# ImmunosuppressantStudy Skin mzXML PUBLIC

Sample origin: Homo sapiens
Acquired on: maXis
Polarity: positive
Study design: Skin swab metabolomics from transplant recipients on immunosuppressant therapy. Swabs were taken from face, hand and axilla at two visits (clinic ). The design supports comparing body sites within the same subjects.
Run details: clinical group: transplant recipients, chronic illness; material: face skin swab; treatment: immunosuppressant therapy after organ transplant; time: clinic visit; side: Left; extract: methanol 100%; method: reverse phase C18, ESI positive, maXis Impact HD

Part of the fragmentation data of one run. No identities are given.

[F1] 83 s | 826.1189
above 30% of base peak: 622.0277	188.0704. 10-30%: 623.0302	205.0963. below 10%: 189.0747	624.0331	435.0135	540.0046	477.9898	146.0589.

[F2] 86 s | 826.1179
above 30% of base peak: 622.0281	188.0698. 10-30%: 205.0955	623.0310	189.0721. below 10%: 146.0604	189.1053	587.1533	188.0305	463.0126.

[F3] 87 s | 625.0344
above 30% of base peak: 622.0286	623.0306. 10-30%: 540.0057. below 10%: 477.9882	558.0176	475.9936	393.9718	541.0103	455.9882	413.9754.

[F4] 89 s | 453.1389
above 30% of base peak: 139.0383	123.0428. 10-30%: 165.0529	249.0730	161.0633	207.0657	291.0836. below 10%: 128.0433	147.0437	163.1104.

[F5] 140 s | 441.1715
above 30% of base peak: 441.1714. 10-30%: 185.0414	204.0765. below 10%: 259.2151	201.0372	139.0532	123.0454	241.1422	229.0746	238.0801.

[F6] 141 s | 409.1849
above 30% of base peak: 409.1830	278.1601. 10-30%: 276.1432	260.1021	279.1660	280.1644. below 10%: 289.1146	101.0497	147.0796	377.1584.

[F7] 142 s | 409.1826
above 30% of base peak: 409.1842	278.1613. 10-30%: 279.1616	118.0856	136.0585	260.1500. below 10%: 266.1852	178.0720	124.1080	297.0854.

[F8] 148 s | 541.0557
above 30% of base peak: 156.0110	271.0324. 10-30%: 283.1516	108.0440. below 10%: 281.1336	157.0138	272.0309	273.0268	177.9709	267.1583.

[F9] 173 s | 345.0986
above 30% of base peak: 181.0499. 10-30%: 182.0529	140.0456. below 10%: 123.0438	110.0347	153.0547	97.0280	125.0603	142.0271	138.0338.

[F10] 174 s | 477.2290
above 30% of base peak: 181.0491. 10-30%: 279.1394	137.0583	475.1184. below 10%: 191.0698	182.0532	131.0490	151.0365	237.0946	297.1474.

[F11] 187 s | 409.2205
above 30% of base peak: 409.2196	391.2070. 10-30%: 407.2061	107.0477	245.0669	225.1162. below 10%: 163.0739	217.1211	367.1776	192.1049.

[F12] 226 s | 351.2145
above 30% of base peak: 351.2136. 10-30%: 349.1976. below 10%: 333.2026	153.0905	119.0817	93.0681	175.1107	154.0903	169.0898	315.1979.

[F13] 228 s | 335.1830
above 30% of base peak: 335.1839. 10-30%: 135.0782	137.0585	178.0795	319.1535. below 10%: 107.0865	110.0291	188.0717	195.0698	237.0902.

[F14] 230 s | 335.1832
above 30% of base peak: 335.1804. 10-30%: 167.0726	195.1004	135.0434	135.0846	241.0793	214.0598	281.1086. below 10%: 133.0986	108.0866.

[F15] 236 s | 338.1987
above 30% of base peak: 338.2019	319.1860	141.0896	120.0835. 10-30%: 149.0716	336.1875	153.0933	256.1495	291.1507	151.0854.

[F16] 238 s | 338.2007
above 30% of base peak: 338.2039	319.1844	105.0706. 10-30%: 167.0673	94.0698	168.0699	132.0916	296.1664	93.0720	96.0542.

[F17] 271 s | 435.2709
above 30% of base peak: 435.2710. 10-30%: 433.2559. below 10%: 417.2642	227.1264	189.1090	123.0454	143.1105	195.1031	191.1043	419.2459.

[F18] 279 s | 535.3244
above 30% of base peak: 535.3217	533.3074. 10-30%: 419.2430	393.2273	477.2848	137.0969	335.1816	277.1424	97.1000	107.0873.

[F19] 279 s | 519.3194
above 30% of base peak: 519.3246. 10-30%: 517.2846	109.1009	185.1175	189.1100	125.0945	203.1243	501.2843	171.0999	333.1718.

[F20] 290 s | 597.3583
above 30% of base peak: 597.3602	409.2537. 10-30%: 595.3413	353.2307	595.2954	410.2574	119.0818	143.1049	139.0766	421.2088.

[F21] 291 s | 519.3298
above 30% of base peak: 519.3282. 10-30%: 377.1932	517.3006	517.2871	363.2080	175.1489	318.1721	149.0946	165.0927	141.0919.

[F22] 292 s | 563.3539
above 30% of base peak: 563.3547	561.3402. 10-30%: 151.0760	123.0804	421.2508	447.2711	243.1262	385.2244	213.1142	227.1325.

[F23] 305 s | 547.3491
above 30% of base peak: 227.1250	545.2676	545.3401	213.1139	545.3029	489.3251	377.1972	172.0920	153.0922	189.1146.

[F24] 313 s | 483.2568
above 30% of base peak: 483.2564. 10-30%: 153.0892. below 10%: 149.0984	191.1030	283.1266	97.0993	125.0973	219.1064	95.0847	135.0781.

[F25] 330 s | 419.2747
above 30% of base peak: 419.2772. 10-30%: 227.1284	161.0610	107.0890	107.0477	141.0919	159.0791. below 10%: 417.2582	251.1637	321.1988.

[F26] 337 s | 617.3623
above 30% of base peak: 189.1141	540.0060	125.0975	475.9862	413.9766	615.3530	617.3594	415.9703	95.0853	227.1276.

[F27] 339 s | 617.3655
above 30% of base peak: 227.1280	540.0052	477.9882	617.3727	351.9579	191.1066	558.0117	413.9794	413.2167	427.2383.

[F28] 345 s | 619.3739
above 30% of base peak: 540.0046	477.9889	558.0125. 10-30%: 475.9913	455.9875	415.9713	393.9718	413.9749	331.9540	541.0120.

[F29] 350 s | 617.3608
above 30% of base peak: 540.0062	617.3648	227.1261	477.9865	558.0187	189.1075	373.9629	404.1155	125.0963	455.9915.

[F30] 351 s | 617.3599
above 30% of base peak: 540.0073	477.9911	415.9714	227.1303	617.3684	331.9533	153.0899. 10-30%: 217.1387	243.1707	413.9759.

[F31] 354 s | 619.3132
above 30% of base peak: 540.0052	558.0164. 10-30%: 477.9868	393.9703	415.9711	475.9938	413.9757	455.9827	619.3101	351.9624.

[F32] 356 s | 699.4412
above 30% of base peak: 699.4406. 10-30%: 697.4225	605.4173	211.0961	184.0690	697.3809. below 10%: 227.1235	207.1383	209.1545	279.1221.

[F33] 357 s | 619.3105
above 30% of base peak: 540.0049	477.9898	558.0161. 10-30%: 415.9737	475.9942	455.9903	413.9734	393.9710	541.0095	619.3049.

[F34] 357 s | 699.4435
above 30% of base peak: 699.4415. 10-30%: 697.4260	605.4194	363.3185	297.1906	459.2733	257.1927	195.1142	487.7602	391.2185.

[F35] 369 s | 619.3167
above 30% of base peak: 540.0054	477.9883	558.0174. 10-30%: 393.9702	475.9943	413.9769	455.9902	331.9543	541.0070	351.9567.

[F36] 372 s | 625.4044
above 30% of base peak: 622.0284	623.0320. 10-30%: 540.0071. below 10%: 477.9892	541.0094	331.9574	455.9876	475.9929	558.0178	393.9719.

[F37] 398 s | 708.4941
above 30% of base peak: 708.4941. below 10%: 285.1834	301.1740	263.2029	460.2022	129.0935	604.7962	140.0648	305.2415	353.1533.

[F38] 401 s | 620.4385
above 30% of base peak: 540.0054	620.4410	477.9894	393.9725. 10-30%: 558.0161	475.9883	455.9880	331.9514	457.9820	415.9741.

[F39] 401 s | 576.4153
above 30% of base peak: 576.4150. below 10%: 204.9573	340.7201	331.0739	505.3231	284.1718	405.2253	245.1561	307.1892	325.8911.

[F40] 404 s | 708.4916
above 30% of base peak: 708.4946. below 10%: 133.0874	705.3867	706.3789	151.1089	180.1469	379.1995	691.2374	705.2928	171.0997.

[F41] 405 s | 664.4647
above 30% of base peak: 664.4690. 10-30%: 184.0730	133.0835. below 10%: 206.0937	155.1081	661.3981	658.1959	662.3491	136.0613	241.1319.

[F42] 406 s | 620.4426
above 30% of base peak: 540.0063	620.4400	558.0142	477.9905. 10-30%: 475.9937	393.9704	413.9799	415.9739	455.9823	541.0081.

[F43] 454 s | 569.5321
above 30% of base peak: 569.5297	566.6202. 10-30%: 301.2114	567.6234	317.2544	331.2097	313.2937. below 10%: 311.3147	313.2030	331.3120.

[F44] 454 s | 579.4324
above 30% of base peak: 301.2115	302.2133. below 10%: 105.0033	168.1053	207.0583	319.2234	154.0583	296.2967	507.3489	239.0890.

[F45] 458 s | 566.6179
above 30% of base peak: 566.6210. 10-30%: 564.6095	310.3109	282.2772	298.3516	327.3382. below 10%: 311.3188	283.2789	309.3210	149.0912.

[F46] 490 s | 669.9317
above 30% of base peak: 669.9274	483.3707. 10-30%: 87.0451	283.2647	309.2779	310.2840	589.3707	97.0993	397.2158	189.1109.

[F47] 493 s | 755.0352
above 30% of base peak: 233.1740	117.0895	291.2180	175.1306	234.1844	489.2565	636.3796	227.1195	87.0441	313.1902.

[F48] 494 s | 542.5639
above 30% of base peak: 542.5637. 10-30%: 299.3483. below 10%: 195.9663	105.0768	438.4471	353.1531	143.0311	342.7633	366.4110	298.3480.

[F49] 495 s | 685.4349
above 30% of base peak: 685.4340. 10-30%: 87.0422	683.6349	227.1302	446.7129	311.1461. below 10%: 127.0404	297.1302	482.2694	153.0785.

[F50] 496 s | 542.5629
above 30% of base peak: 542.5630. below 10%: 290.2813	291.3028	539.3168	523.4021	287.1237	256.2674	223.1337	109.0869	230.2274.

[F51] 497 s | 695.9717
above 30% of base peak: 203.1281	87.0438	309.2783	693.4501	649.4014	694.4420	675.4449. 10-30%: 139.0707	429.2928	534.3275.

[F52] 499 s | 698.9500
above 30% of base peak: 698.9503. 10-30%: 87.0445	533.3358	142.9361	203.1292	184.8874. below 10%: 399.2376	165.0545	559.5567	531.3234.

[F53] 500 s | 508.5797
above 30% of base peak: 508.5813. 10-30%: 142.9395. below 10%: 256.3025	506.5569	298.2747	242.1226	368.9546	197.1000	374.3177	121.0611.

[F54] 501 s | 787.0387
above 30% of base peak: 787.0369. 10-30%: 117.0909	311.2940	785.5129	175.1242	332.2125	124.0874. below 10%: 389.2599	581.0179	583.3890.

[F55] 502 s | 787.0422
above 30% of base peak: 787.0375. 10-30%: 175.1321	283.2585	313.1933	785.5194	124.0825	117.0898	227.1769	101.0958	123.1185.

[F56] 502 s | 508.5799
above 30% of base peak: 508.5799. 10-30%: 142.9389. below 10%: 407.2087	142.9646	153.0713	256.2954	298.3488	252.2381	369.3717	299.3503.

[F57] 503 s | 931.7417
above 30% of base peak: 931.7380. below 10%: 853.8141	459.1309	283.2580	665.8412	566.7825	401.2390	436.1031	635.6172	370.9886.

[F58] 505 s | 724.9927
above 30% of base peak: 87.0448	233.1751	117.0899	145.0844	203.1290	359.2055	468.8724. 10-30%: 221.1381	261.1705	399.2349.

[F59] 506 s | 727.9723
above 30% of base peak: 727.9709	87.0450. 10-30%: 203.1267	342.1851	359.2108. below 10%: 533.3332	399.2394	124.0793	186.1215	661.5521.

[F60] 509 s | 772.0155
above 30% of base peak: 772.0238	399.2270. 10-30%: 770.4999	87.0453	657.4455	355.0797	242.1071	352.8018	115.0484	319.2213.

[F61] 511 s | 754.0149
above 30% of base peak: 87.0420	203.1286	689.4465	261.1740	255.1559	668.8092	417.2492	194.0864	197.1139	754.0168.

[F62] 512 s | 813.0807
above 30% of base peak: 117.0906	810.6480	389.2649	408.3183	175.1326	313.2117	331.2070	545.6949	737.4901	193.0696.

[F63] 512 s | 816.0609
above 30% of base peak: 816.0646. 10-30%: 117.0894	814.5562	232.0805	737.5040. below 10%: 175.1319	249.1417	503.3318	195.9664	314.2028.

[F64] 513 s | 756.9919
above 30% of base peak: 756.9932	87.0425. 10-30%: 733.5026. below 10%: 213.1081	417.2658	755.4501	533.3244	649.4123	341.1923	205.1371.

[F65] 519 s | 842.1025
above 30% of base peak: 175.1333	117.0925	233.1746	559.5195	295.8931	426.9109	407.2984	313.1979	147.0241	157.0910.

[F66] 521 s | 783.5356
above 30% of base peak: 87.0429	261.1712	203.1273. 10-30%: 99.0809	233.1810	291.2165	763.4717	419.2512	262.1797	707.4460.

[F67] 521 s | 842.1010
above 30% of base peak: 233.1745	117.0896	175.1310	313.2029	389.2446	447.3085. 10-30%: 331.2009	505.3402	390.2611	410.7603.

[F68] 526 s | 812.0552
above 30% of base peak: 87.0430	203.1296	319.2137	261.1635. 10-30%: 233.1703	812.0504	359.2136	534.3336	634.5776	341.1906.

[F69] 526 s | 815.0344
above 30% of base peak: 815.0307. 10-30%: 87.0428	417.2392	115.0756. below 10%: 233.1750	203.1262	812.5479	145.0857	474.3644	261.1630.

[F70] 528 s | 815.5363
above 30% of base peak: 815.5338	87.0426. 10-30%: 417.2503	200.1197	203.1264	313.1975	359.2047	145.0899. below 10%: 261.1652	476.2852.

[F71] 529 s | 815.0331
above 30% of base peak: 815.0337. 10-30%: 87.0446	341.2044	417.2436. below 10%: 203.1281	812.5647	792.0295	261.1749	791.5279	741.6013.

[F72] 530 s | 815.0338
above 30% of base peak: 815.0352. 10-30%: 87.0422	436.9937	811.5259	591.3549	634.5737	812.8746	237.0767	531.3145. below 10%: 765.4935.

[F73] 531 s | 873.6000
above 30% of base peak: 873.6025. 10-30%: 117.0917	622.4214	115.0720	233.1722	871.5984	293.8956	296.8904	175.1328	608.0581.

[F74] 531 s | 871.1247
above 30% of base peak: 117.0910	175.1321	255.1544	233.1753	313.1967. 10-30%: 176.1381	371.2428	613.4127	389.2608	291.2198.

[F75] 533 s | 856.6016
above 30% of base peak: 117.0906	203.1291	175.1336	295.8959	204.1287	854.5925. 10-30%: 233.1792	341.1985	342.1942	115.0746.

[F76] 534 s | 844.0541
above 30% of base peak: 844.0549. 10-30%: 87.0443	203.1263	533.3250	417.2442	319.2103. below 10%: 359.2098	589.3535	145.0819	200.1241.

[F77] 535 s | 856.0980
above 30% of base peak: 87.0435	853.5537	203.1287	233.1780	117.0883	319.2113	116.0760	853.6099	309.2293	389.2430.

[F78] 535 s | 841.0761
above 30% of base peak: 87.0432	203.1264	145.0860	341.1939	233.1761	261.1671	533.3314	359.1990. 10-30%: 573.3537	417.2442.

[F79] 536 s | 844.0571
above 30% of base peak: 844.0516. 10-30%: 203.1283. below 10%: 87.0431	261.1673	823.5559	649.3978	313.1906	175.1332	341.1927	841.6346.

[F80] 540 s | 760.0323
above 30% of base peak: 157.1213	758.0033	233.1803	758.5261	215.1600	734.8212	402.2527. 10-30%: 157.0887	184.8955	281.2625.

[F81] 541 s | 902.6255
above 30% of base peak: 902.6166	233.1709. 10-30%: 117.0908	175.1327	313.1949	389.2465	186.1233	503.3113	337.1276	259.2057.

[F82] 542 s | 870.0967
above 30% of base peak: 87.0426	203.1266	870.0912	261.1686	233.1749. 10-30%: 707.4513	429.2834	417.2474	117.0876	591.3656.

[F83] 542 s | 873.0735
above 30% of base peak: 873.0777. 10-30%: 87.0434	203.1277	417.2392	261.1691	175.1327. below 10%: 533.3361	870.5804	204.1343	573.3577.

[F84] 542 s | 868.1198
above 30% of base peak: 203.1279	261.1722	87.0435	117.0905	319.2108	417.2520	399.2311	765.4925	175.1347	157.1216.

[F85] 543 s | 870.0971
above 30% of base peak: 203.1269	87.0441	261.1696. 10-30%: 233.1745	117.0894	255.1572	319.2160	291.2183	515.3239	200.1208.

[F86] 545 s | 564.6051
above 30% of base peak: 564.6054. 10-30%: 282.2795	310.3086	267.2644	298.3465	281.3006. below 10%: 561.3243	251.1261	562.3240	268.2671.

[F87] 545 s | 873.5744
above 30% of base peak: 873.5808	87.0426. 10-30%: 870.5901	417.2410	229.1412	203.1274	261.1703	871.0905	850.1085	870.0878.

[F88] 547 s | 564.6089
above 30% of base peak: 564.6048. 10-30%: 561.3243	282.2795	310.3101	562.5981	311.3128	327.3334. below 10%: 562.3264	147.0146	305.2417.

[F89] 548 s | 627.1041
above 30% of base peak: 117.0918	115.0719	317.8822	371.2376	409.2806	211.0954	175.1317	389.2567	227.1438	545.3591.

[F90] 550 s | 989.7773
above 30% of base peak: 989.7824. below 10%: 901.5948	841.4238	633.9461	157.1311	170.2033	422.8720	829.6234	171.0487	293.1617.

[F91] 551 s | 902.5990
above 30% of base peak: 902.5993. 10-30%: 87.0434	203.1258	900.1215	591.3656	417.2435	261.1690	573.3660	175.1353. below 10%: 341.1939.

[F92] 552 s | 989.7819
above 30% of base peak: 989.7848. below 10%: 200.1198	987.7137	233.1723	247.1749	299.9417	550.6187	866.3239	405.1617	524.7657.

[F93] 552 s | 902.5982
above 30% of base peak: 902.5983. 10-30%: 87.0431	475.2921	261.1713	900.1236	204.1349	900.6678	515.3210	447.2825. below 10%: 145.0861.

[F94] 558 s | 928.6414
above 30% of base peak: 87.0434	203.1286. 10-30%: 200.1213	233.1701	928.6462	117.0904	258.1564	927.1306	175.1307	145.0875.

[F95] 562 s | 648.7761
above 30% of base peak: 648.7740	117.0904	295.8958	603.4174	447.2977. 10-30%: 233.1770	438.2816	218.0882	505.3450	646.9267.

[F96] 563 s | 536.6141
above 30% of base peak: 536.6121. 10-30%: 282.2817	534.5931	281.2964. below 10%: 298.3485	284.3328	299.3062	245.1410	195.9779	230.9948.

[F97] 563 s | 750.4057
above 30% of base peak: 709.3808	711.3805	710.3868. 10-30%: 712.3819. below 10%: 709.4716	748.4909	695.3434	711.4659	672.8796	167.1052.

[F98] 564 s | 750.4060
above 30% of base peak: 709.3795	711.3788	710.3820. 10-30%: 712.3859. below 10%: 711.2955	655.3040	249.1512	317.8765	747.4891	225.0358.

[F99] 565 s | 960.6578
above 30% of base peak: 233.1754	87.0421	145.0910	341.1941	115.0739	203.1255	261.1741	957.7495	958.1702	939.6386.

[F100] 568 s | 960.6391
above 30% of base peak: 960.6440	87.0430. 10-30%: 203.1263	958.1648	145.0898	233.1705	765.5001	229.1435	204.1231	631.4017.
